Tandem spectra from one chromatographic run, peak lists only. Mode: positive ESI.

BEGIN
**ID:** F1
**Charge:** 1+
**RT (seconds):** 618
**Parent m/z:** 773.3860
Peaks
218.0953 13;
247.1060 6;
248.1383 7;
322.1748 6;
419.2259 45;
506.2600 6;
572.2861 9;
602.2972 11;
743.3741 8;
773.3835 100
END

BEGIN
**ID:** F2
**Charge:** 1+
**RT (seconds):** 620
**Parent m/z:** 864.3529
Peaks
219.1737 12;
294.1434 8;
391.1947 14;
413.1775 7;
460.2165 7;
474.1986 9;
584.2805 17;
630.2845 10;
727.3420 100;
749.3256 7
END

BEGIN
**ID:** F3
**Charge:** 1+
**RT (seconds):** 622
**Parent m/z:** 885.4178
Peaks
57.0705 11;
74.0970 100;
105.0340 27;
122.0602 25;
286.1075 8;
303.3074 5;
303.3406 6;
387.3984 4;
522.8672 4;
631.4843 4
END

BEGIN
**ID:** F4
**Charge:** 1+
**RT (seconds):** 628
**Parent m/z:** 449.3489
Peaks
57.0706 11;
74.0970 97;
175.9724 3;
209.1286 2;
292.2015 4;
293.1855 4;
302.1867 7;
376.2595 100;
449.3470 2
END

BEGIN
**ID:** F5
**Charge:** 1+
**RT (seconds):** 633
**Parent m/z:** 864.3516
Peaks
294.1426 9;
391.1953 16;
413.1782 5;
460.2161 6;
474.1998 10;
541.2429 5;
584.2838 14;
630.2894 15;
727.3423 100;
749.3234 9
END

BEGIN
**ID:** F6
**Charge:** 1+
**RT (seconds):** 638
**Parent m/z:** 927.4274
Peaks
57.0706 15;
74.0970 100;
105.0339 20;
122.0603 9;
240.1019 5;
286.1075 3
END

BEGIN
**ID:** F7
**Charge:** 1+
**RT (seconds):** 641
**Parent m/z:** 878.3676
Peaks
294.1422 8;
308.0891 9;
309.0932 7;
405.2110 15;
427.1933 6;
474.2080 9;
584.2834 16;
630.2889 14;
741.3581 100;
763.3403 7
END

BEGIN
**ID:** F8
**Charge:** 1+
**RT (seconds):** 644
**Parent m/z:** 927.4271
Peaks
57.0706 16;
74.0970 100;
105.0338 19;
122.0602 7;
219.1729 2;
240.1016 4;
286.1076 2
END

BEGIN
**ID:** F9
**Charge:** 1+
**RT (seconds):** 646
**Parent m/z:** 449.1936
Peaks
79.0638 7;
91.0201 6;
105.0338 61;
105.0706 6;
217.2470 34;
303.3117 8;
449.1921 100
END

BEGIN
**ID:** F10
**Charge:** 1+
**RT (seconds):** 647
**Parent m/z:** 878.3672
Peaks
174.0502 4;
294.1426 7;
405.2109 15;
427.1933 6;
474.2074 8;
541.2421 5;
584.2842 13;
630.2898 14;
741.3579 100;
763.3404 8
END

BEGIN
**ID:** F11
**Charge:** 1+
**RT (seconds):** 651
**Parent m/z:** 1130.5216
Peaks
57.0706 15;
74.0970 100;
107.0861 4;
125.0599 7;
143.0704 3;
147.1169 3;
199.1487 3;
232.9767 19;
393.0499 3
END

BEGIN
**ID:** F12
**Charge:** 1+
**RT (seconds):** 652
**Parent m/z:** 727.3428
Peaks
219.1626 7;
294.1415 13;
391.1942 20;
460.2129 8;
474.1979 15;
513.2421 7;
541.2371 7;
584.2861 19;
630.2925 17;
727.3372 100
END

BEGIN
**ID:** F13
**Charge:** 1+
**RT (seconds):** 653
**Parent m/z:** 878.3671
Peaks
294.1425 9;
405.2104 15;
427.1921 6;
474.2055 7;
513.2435 4;
541.2424 6;
584.2838 14;
630.2899 13;
741.3580 100;
763.3409 7
END

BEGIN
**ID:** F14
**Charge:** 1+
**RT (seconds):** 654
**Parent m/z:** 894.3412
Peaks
219.1712 7;
303.3222 9;
405.2101 13;
443.1695 6;
474.2039 7;
584.2860 11;
630.2890 19;
741.3568 100;
757.3323 77;
779.3082 15
END

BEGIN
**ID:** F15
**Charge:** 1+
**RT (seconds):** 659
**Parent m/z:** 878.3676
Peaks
159.9979 10;
218.0210 20;
294.1423 11;
405.2097 17;
474.2039 10;
541.2402 8;
584.2871 19;
630.2928 16;
741.3611 100;
763.3361 10
END

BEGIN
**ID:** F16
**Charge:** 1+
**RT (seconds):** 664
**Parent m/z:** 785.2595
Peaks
107.0858 6;
217.8423 9;
217.8682 12;
318.0851 4;
333.1115 26;
347.0898 12;
361.1081 31;
362.1164 23;
393.1331 100;
407.4171 5
END

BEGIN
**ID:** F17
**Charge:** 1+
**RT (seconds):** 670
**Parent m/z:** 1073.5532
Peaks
159.9982 42;
174.0502 20;
209.0420 32;
214.0451 20;
345.2036 24;
397.2349 36;
409.2347 54;
429.2608 31;
636.3110 25;
936.5441 100
END

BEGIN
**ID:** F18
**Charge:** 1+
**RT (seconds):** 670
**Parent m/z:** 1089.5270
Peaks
78.9561 13;
175.9722 66;
229.0111 12;
230.0187 15;
397.2341 9;
409.2338 14;
429.2593 9;
652.2851 31;
936.5433 31;
952.5182 100
END

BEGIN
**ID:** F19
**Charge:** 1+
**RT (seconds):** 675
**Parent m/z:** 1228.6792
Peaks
145.0759 11;
171.0553 100;
315.1239 64
END

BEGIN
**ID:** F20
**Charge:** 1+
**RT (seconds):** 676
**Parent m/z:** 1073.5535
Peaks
62.9824 28;
159.9982 35;
174.0503 35;
213.0372 35;
214.0452 41;
397.2350 65;
409.2348 39;
429.2613 59;
636.3118 51;
936.5446 100
END

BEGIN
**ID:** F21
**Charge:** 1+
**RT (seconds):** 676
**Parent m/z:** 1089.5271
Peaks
78.9563 44;
175.9723 61;
190.0242 25;
229.0112 33;
230.0194 35;
397.2352 27;
429.2616 23;
652.2863 64;
936.5443 30;
952.5186 100
END

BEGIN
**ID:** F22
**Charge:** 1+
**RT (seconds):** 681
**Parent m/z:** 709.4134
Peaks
159.9980 13;
303.3416 8;
459.2727 4;
477.2807 16;
495.2903 11;
597.3771 4;
673.3903 3;
677.3924 9;
691.4014 28;
709.4064 100
END

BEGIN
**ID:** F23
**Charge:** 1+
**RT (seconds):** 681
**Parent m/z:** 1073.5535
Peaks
145.0762 36;
159.9981 38;
174.0498 19;
209.0423 23;
214.0446 20;
397.2343 36;
409.2343 43;
429.2610 35;
636.3137 30;
936.5460 100
END

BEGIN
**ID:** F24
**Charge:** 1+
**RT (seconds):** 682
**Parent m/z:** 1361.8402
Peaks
377.2537 35;
448.2902 17;
450.3075 17;
472.2861 25;
490.3391 22;
575.3881 25;
646.4244 25;
1112.7463 23;
1134.7231 100;
1224.8276 77
END

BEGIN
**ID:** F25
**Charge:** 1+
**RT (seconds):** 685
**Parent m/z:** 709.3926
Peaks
159.9983 4;
216.8975 3;
459.2718 2;
477.2811 6;
495.2882 3;
517.3116 2;
659.3568 3;
673.3965 2;
677.3661 100;
691.4030 14
END

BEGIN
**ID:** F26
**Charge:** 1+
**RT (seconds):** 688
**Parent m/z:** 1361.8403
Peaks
189.0972 15;
377.2547 24;
450.3025 16;
472.2855 21;
490.3359 21;
575.3889 25;
599.3896 16;
646.4271 24;
1134.7239 100;
1224.8295 79
END

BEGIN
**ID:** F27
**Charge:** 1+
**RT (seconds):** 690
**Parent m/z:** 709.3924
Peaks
146.0191 5;
159.9982 100;
161.0019 17;
265.0198 12;
265.0559 5;
477.2642 11;
495.2786 6;
677.3635 28;
691.3973 11;
709.3953 96
END

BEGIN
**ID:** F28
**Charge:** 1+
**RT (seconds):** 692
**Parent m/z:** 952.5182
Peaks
159.9981 18;
486.4574 6;
630.2987 11;
737.5569 6;
952.5176 100
END

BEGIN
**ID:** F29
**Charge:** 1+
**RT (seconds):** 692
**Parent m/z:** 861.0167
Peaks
159.9982 68;
175.9722 100;
219.1568 5;
297.0060 7;
312.9804 4;
434.0165 12;
449.9893 6
END

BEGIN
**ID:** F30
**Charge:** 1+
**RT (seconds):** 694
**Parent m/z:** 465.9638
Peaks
175.9722 34;
191.9460 100;
216.9322 12;
303.3147 2
END

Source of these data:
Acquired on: Q Exactive HF
Preparation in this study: Mixture of known natural product standards analysed on a Q Exactive HF with DDA MS/MS or all-ion fragmentation.
Sample: method: data dependent acquisition MS/MS (DDA), Q Exactive HF; run type: standard; material: mixture of known natural products
Data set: DDA MS/MS and AIF of a mixture of known Natural Products.
Keywords: DDA, AIF, Natural Products
